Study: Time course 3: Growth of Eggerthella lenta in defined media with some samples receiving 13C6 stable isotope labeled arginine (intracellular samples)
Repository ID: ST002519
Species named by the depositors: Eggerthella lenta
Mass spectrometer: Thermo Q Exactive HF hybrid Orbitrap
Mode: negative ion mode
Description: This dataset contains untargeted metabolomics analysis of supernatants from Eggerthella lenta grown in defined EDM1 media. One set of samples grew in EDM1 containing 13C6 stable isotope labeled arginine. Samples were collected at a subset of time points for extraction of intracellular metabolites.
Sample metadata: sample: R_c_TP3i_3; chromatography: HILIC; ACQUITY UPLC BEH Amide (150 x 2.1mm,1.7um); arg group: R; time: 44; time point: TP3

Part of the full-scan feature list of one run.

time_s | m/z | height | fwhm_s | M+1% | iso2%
311 | 172.991 | 1.8e4 | 5 | - | -
312 | 91.020 | 5.8e4 | 21 | - | -
313 | 155.897 | 2.2e4 | 40 | - | -
314 | 187.910 | 2.2e4 | 5 | - | -
314 | 113.008 | 1.9e4 | 5 | - | -
315 | 124.984 | 1.0e5 | 7 | - | -
315 | 119.035 | 5.4e4 | 14 | - | -
315 | 187.815 | 2.3e4 | 5 | - | -
315 | 190.882 | 2.1e4 | 12 | - | -
315 | 146.906 | 1.6e4 | 41 | - | -
315 | 146.969 | 1.3e4 | 7 | - | -
317 | 91.000 | 2.1e4 | 17 | - | -
318 | 274.112 | 2.3e4 | 10 | - | -
321 | 89.025 | 1.7e5 | 11 | - | -
321 | 68.996 | 1.3e5 | 81 | - | -
321 | 90.988 | 5.4e4 | 22 | - | -
321 | 203.104 | 3.6e4 | 62 | - | -
321 | 133.067 | 2.9e4 | 102 | - | -
321 | 114.020 | 1.4e4 | 8 | - | -
322 | 124.984 | 1.1e5 | 8 | - | -
322 | 170.997 | 3.6e4 | 5 | - | -
322 | 92.929 | 1.6e4 | 13 | - | -
322 | 100.905 | 1.2e4 | 6 | - | -
322 | 187.857 | 3.0e4 | 16 | - | -
322 | 190.925 | 2.8e4 | 8 | - | -
323 | 128.010 | 1.3e4 | 13 | - | -
324 | 140.986 | 5.1e4 | 5 | - | -
324 | 214.936 | 1.5e4 | 6 | - | -
324 | 242.016 | 1.2e4 | 9 | - | -
324 | 191.929 | 2.2e4 | 40 | - | -
324 | 343.820 | 1.5e4 | 14 | - | -
324 | 187.871 | 1.4e4 | 13 | - | -
324 | 189.908 | 1.4e4 | 10 | - | -
324 | 189.812 | 1.4e4 | 9 | - | -
324 | 145.025 | 1.4e4 | 3 | - | -
328 | 146.933 | 1.7e4 | 25 | - | -
329 | 185.950 | 1.9e4 | 27 | - | -
330 | 111.020 | 1.6e5 | 27 | 6 | -
330 | 130.051 | 1.5e5 | 11 | - | -
330 | 124.984 | 9.1e4 | 5 | - | -
330 | 61.997 | 4.1e4 | 29 | - | -
330 | 91.000 | 2.4e4 | 20 | - | -
330 | 190.977 | 2.2e4 | 20 | - | -
330 | 128.062 | 1.3e4 | 47 | - | -
330 | 117.042 | 1.3e4 | 52 | - | -
330 | 151.026 | 8.8e4 | 4 | - | -
331 | 248.080 | 2.3e4 | 6 | - | -
333 | 91.006 | 3.8e4 | 5 | - | -
336 | 212.130 | 1.9e4 | 8 | - | -
336 | 212.063 | 1.4e4 | 35 | - | -
337 | 116.929 | 1.9e5 | 5 | - | -
337 | 89.025 | 1.7e5 | 11 | - | -
337 | 187.857 | 3.2e4 | 5 | - | -
337 | 190.879 | 1.9e4 | 23 | - | -
337 | 387.843 | 1.9e4 | 48 | - | -
337 | 364.873 | 1.7e4 | 78 | - | -
337 | 100.905 | 1.4e4 | 14 | - | -
337 | 162.940 | 1.4e4 | 15 | - | -
339 | 146.028 | 3.0e4 | 26 | - | -
339 | 101.981 | 2.9e4 | 36 | - | -
339 | 151.985 | 2.6e4 | 4 | - | -
339 | 104.018 | 2.5e4 | 5 | - | -
340 | 89.025 | 1.6e5 | 4 | 4 | -
340 | 146.933 | 1.4e4 | 6 | - | -
340 | 338.841 | 1.3e4 | 37 | - | -
340 | 147.963 | 1.2e4 | 63 | - | -
340 | 116.929 | 1.8e5 | 10 | - | -
340 | 116.072 | 1.2e5 | 73 | - | -
340 | 264.947 | 2.5e4 | 32 | - | -
340 | 193.070 | 1.6e4 | 27 | - | -
340 | 146.998 | 1.6e4 | 16 | - | -
340 | 404.847 | 1.4e4 | 30 | - | -
341 | 215.074 | 1.3e4 | 85 | - | -
342 | 277.167 | 8.2e4 | 4 | - | -
343 | 187.816 | 2.3e4 | 8 | - | -
343 | 214.938 | 1.4e4 | 37 | - | -
345 | 165.892 | 2.4e4 | 20 | - | -
345 | 212.019 | 2.3e4 | 30 | - | -
345 | 167.889 | 1.9e4 | 22 | - | -
345 | 236.901 | 1.7e4 | 34 | - | -
345 | 146.941 | 1.5e4 | 34 | - | -
346 | 118.051 | 1.6e5 | 27 | - | -
346 | 89.025 | 1.5e5 | 9 | - | -
346 | 130.051 | 1.5e5 | 7 | - | -
346 | 283.097 | 3.6e4 | 5 | - | -
346 | 305.079 | 3.1e4 | 5 | - | -
346 | 366.032 | 3.1e4 | 4 | - | -
346 | 192.911 | 2.5e4 | 14 | - | -
346 | 288.089 | 2.4e4 | 5 | - | -
346 | 212.087 | 1.2e4 | 5 | - | -
346 | 135.011 | 3.7e4 | 34 | - | -
346 | 207.051 | 2.2e4 | 9 | - | -
346 | 190.976 | 1.8e4 | 31 | - | -
348 | 84.009 | 4.0e4 | 47 | - | -
348 | 212.133 | 2.1e4 | 17 | - | -
349 | 124.984 | 1.4e5 | 25 | - | -
349 | 175.981 | 5.4e4 | 29 | - | -
349 | 150.056 | 1.3e4 | 4 | - | -
351 | 419.059 | 1.4e4 | 7 | - | -
352 | 94.981 | 1.4e5 | 5 | - | -
352 | 143.054 | 1.6e4 | 39 | - | -
352 | 179.959 | 1.4e4 | 3 | - | -
353 | 130.051 | 1.3e5 | 11 | - | -
353 | 233.105 | 3.0e4 | 4 | - | -
353 | 117.042 | 1.3e4 | 46 | - | -
353 | 212.087 | 1.4e4 | 8 | - | -
356 | 165.023 | 9.8e4 | 55 | - | -
357 | 116.072 | 1.2e5 | 50 | 8 | -
357 | 90.988 | 5.8e4 | 12 | - | -
357 | 91.007 | 2.3e4 | 13 | - | -
357 | 212.018 | 2.2e4 | 38 | - | -
357 | 146.933 | 1.7e4 | 8 | - | -
357 | 190.879 | 1.7e4 | 29 | - | -
357 | 116.996 | 1.3e4 | 77 | - | -
359 | 111.020 | 1.3e5 | 10 | - | -
359 | 486.767 | 2.1e4 | 87 | - | -
359 | 146.969 | 1.8e4 | 20 | - | -
359 | 187.871 | 1.5e4 | 29 | - | -
359 | 117.022 | 1.5e4 | 10 | - | -
359 | 283.083 | 1.3e4 | 3 | - | -
359 | 140.986 | 6.9e4 | 44 | - | -
359 | 216.884 | 1.2e4 | 18 | - | -
362 | 89.025 | 1.3e5 | 9 | - | -
362 | 91.001 | 2.2e4 | 14 | - | -
363 | 187.816 | 2.7e4 | 6 | - | -
363 | 91.000 | 2.0e4 | 10 | - | -
363 | 187.853 | 1.9e4 | 8 | - | -
363 | 212.021 | 1.7e4 | 6 | - | -
363 | 112.965 | 1.6e4 | 6 | - | -
363 | 189.812 | 1.6e4 | 6 | - | -
363 | 162.803 | 1.5e4 | 6 | - | -
363 | 343.894 | 1.3e4 | 103 | - | -
364 | 240.911 | 6.3e4 | 116 | - | -
365 | 257.819 | 4.2e4 | 24 | - | -
365 | 200.023 | 1.5e4 | 21 | - | -
365 | 156.030 | 1.3e4 | 84 | - | -
367 | 146.969 | 2.0e4 | 8 | - | -
367 | 100.905 | 1.2e4 | 14 | - | -
368 | 143.865 | 1.6e5 | 77 | - | -
368 | 118.051 | 1.6e5 | 40 | - | -
368 | 185.866 | 1.6e5 | 73 | - | -
368 | 111.020 | 1.6e5 | 61 | - | -
368 | 258.916 | 8.8e4 | 116 | - | -
368 | 90.988 | 5.4e4 | 9 | - | -
368 | 75.009 | 2.8e4 | 81 | - | -
368 | 265.851 | 2.7e4 | 8 | - | -
368 | 189.810 | 2.3e4 | 11 | - | -
368 | 214.821 | 1.4e4 | 23 | - | -
368 | 263.890 | 1.2e4 | 7 | - | -
368 | 91.020 | 4.6e4 | 3 | - | -
369 | 170.997 | 1.3e5 | 4 | - | -
369 | 316.875 | 2.2e4 | 34 | - | -
369 | 146.999 | 1.5e4 | 31 | - | -
369 | 190.978 | 1.4e4 | 40 | - | -
370 | 126.881 | 9.5e4 | 57 | - | -
370 | 187.907 | 3.0e4 | 5 | - | -
370 | 189.905 | 1.9e4 | 6 | - | -
370 | 384.846 | 1.7e4 | 78 | - | -
371 | 212.130 | 2.2e4 | 13 | - | -
371 | 240.059 | 2.0e4 | 3 | - | -
371 | 178.904 | 1.7e4 | 62 | - | -
371 | 129.976 | 7.5e4 | 60 | - | -
371 | 90.987 | 4.3e4 | 5 | - | -
372 | 279.058 | 1.4e5 | 3 | - | -
372 | 157.013 | 1.0e5 | 3 | - | -
372 | 306.077 | 1.0e5 | 3 | - | -
372 | 119.947 | 8.3e4 | 48 | - | -
372 | 252.039 | 7.3e4 | 3 | - | -
372 | 254.036 | 4.7e4 | 3 | - | -
372 | 281.055 | 4.1e4 | 3 | - | -
372 | 175.981 | 4.1e4 | 4 | - | -
372 | 80.975 | 3.5e4 | 3 | - | -
372 | 159.011 | 3.4e4 | 3 | - | -
372 | 97.965 | 3.3e4 | 4 | - | -
372 | 129.994 | 3.2e4 | 3 | - | -
372 | 235.030 | 2.8e4 | 3 | - | -
372 | 119.017 | 2.3e4 | 55 | - | -
372 | 172.958 | 2.0e4 | 28 | - | -
372 | 148.970 | 1.6e4 | 23 | - | -
372 | 85.004 | 1.2e4 | 18 | - | -
373 | 386.842 | 1.2e5 | 113 | - | -
373 | 340.836 | 4.7e4 | 104 | - | -
373 | 91.007 | 2.0e4 | 10 | - | -
373 | 212.087 | 1.2e4 | 9 | - | -
374 | 208.935 | 1.4e4 | 28 | - | -
377 | 91.000 | 1.8e4 | 4 | - | -
377 | 126.881 | 1.1e5 | 6 | - | -
377 | 212.021 | 1.9e4 | 13 | - | -
378 | 214.824 | 1.4e4 | 18 | - | -
379 | 130.051 | 1.2e5 | 8 | - | -
379 | 140.986 | 7.1e4 | 28 | - | -
379 | 90.988 | 5.0e4 | 10 | - | -
379 | 259.112 | 2.5e4 | 6 | - | -
379 | 189.866 | 2.1e4 | 4 | - | -
379 | 235.954 | 1.5e4 | 36 | - | -
379 | 146.969 | 1.4e4 | 5 | - | -
379 | 162.847 | 1.4e4 | 3 | - | -
379 | 190.881 | 1.4e4 | 29 | - | -
379 | 116.997 | 1.3e4 | 34 | - | -
380 | 102.957 | 4.9e4 | 39 | - | -
